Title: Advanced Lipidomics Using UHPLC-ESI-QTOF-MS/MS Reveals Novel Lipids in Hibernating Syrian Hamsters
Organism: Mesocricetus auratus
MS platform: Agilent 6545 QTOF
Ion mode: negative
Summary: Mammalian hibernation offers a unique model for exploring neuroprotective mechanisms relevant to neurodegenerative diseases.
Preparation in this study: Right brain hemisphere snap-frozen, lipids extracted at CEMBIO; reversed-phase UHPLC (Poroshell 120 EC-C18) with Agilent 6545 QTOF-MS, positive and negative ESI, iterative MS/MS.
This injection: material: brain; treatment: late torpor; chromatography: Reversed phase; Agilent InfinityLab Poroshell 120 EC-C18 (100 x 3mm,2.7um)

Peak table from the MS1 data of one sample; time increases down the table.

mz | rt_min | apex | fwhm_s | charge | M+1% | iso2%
102.974 | 0.09 | 8.1e2 | 5 | - | - | -
102.974 | 0.31 | 8.4e2 | 10 | - | - | -
169.973 | 0.35 | 8.7e2 | 20 | - | - | -
469.006 | 0.39 | 6.5e2 | 4 | - | - | -
172.998 | 0.50 | 8.0e2 | 6 | - | - | -
469.006 | 0.50 | 7.4e2 | 14 | - | - | -
257.239 | 0.51 | 6.6e2 | 18 | - | - | -
102.974 | 0.53 | 6.8e2 | 5 | - | - | -
192.972 | 0.55 | 6.7e2 | 13 | - | - | -
169.984 | 0.65 | 7.2e2 | 7 | - | - | -
268.928 | 0.65 | 7.0e2 | 5 | - | - | -
282.252 | 0.67 | 7.5e2 | 4 | - | - | -
347.047 | 0.68 | 2.2e3 | 2 | - | - | -
429.050 | 0.68 | 1.4e3 | 2 | - | - | -
325.065 | 0.68 | 4.0e3 | 3 | 1 | 15 | -
255.092 | 0.68 | 1.8e3 | 3 | - | - | -
299.082 | 0.68 | 1.6e3 | 3 | - | - | -
181.014 | 0.68 | 1.3e3 | 3 | - | - | -
186.041 | 0.68 | 1.0e3 | 7 | - | - | -
121.029 | 0.69 | 2.1e3 | 4 | - | - | -
165.020 | 0.69 | 1.5e3 | 4 | - | - | -
302.099 | 0.69 | 1.1e3 | 3 | - | - | -
403.008 | 0.69 | 8.5e2 | 2 | - | - | -
138.971 | 0.70 | 3.7e3 | 2 | - | - | -
158.973 | 0.70 | 2.0e3 | 3 | - | - | -
290.979 | 0.70 | 1.3e3 | 3 | - | - | -
379.028 | 0.70 | 1.1e3 | 2 | - | - | -
195.992 | 0.70 | 8.8e2 | 2 | - | - | -
315.081 | 0.71 | 3.1e3 | 2 | - | - | -
173.082 | 0.71 | 2.8e3 | 2 | - | - | -
392.062 | 0.71 | 1.8e3 | 2 | - | - | -
333.059 | 0.71 | 1.7e3 | 2 | - | - | -
337.063 | 0.71 | 1.6e3 | 2 | - | - | -
324.092 | 0.71 | 1.6e3 | 2 | - | - | -
268.012 | 0.71 | 1.6e3 | 2 | - | - | -
144.067 | 0.71 | 1.6e3 | 3 | - | - | -
366.045 | 0.71 | 1.5e3 | 2 | - | - | -
188.983 | 0.71 | 1.3e3 | 2 | - | - | -
101.061 | 0.71 | 1.1e3 | 2 | - | - | -
445.053 | 0.71 | 1.0e3 | 2 | - | - | -
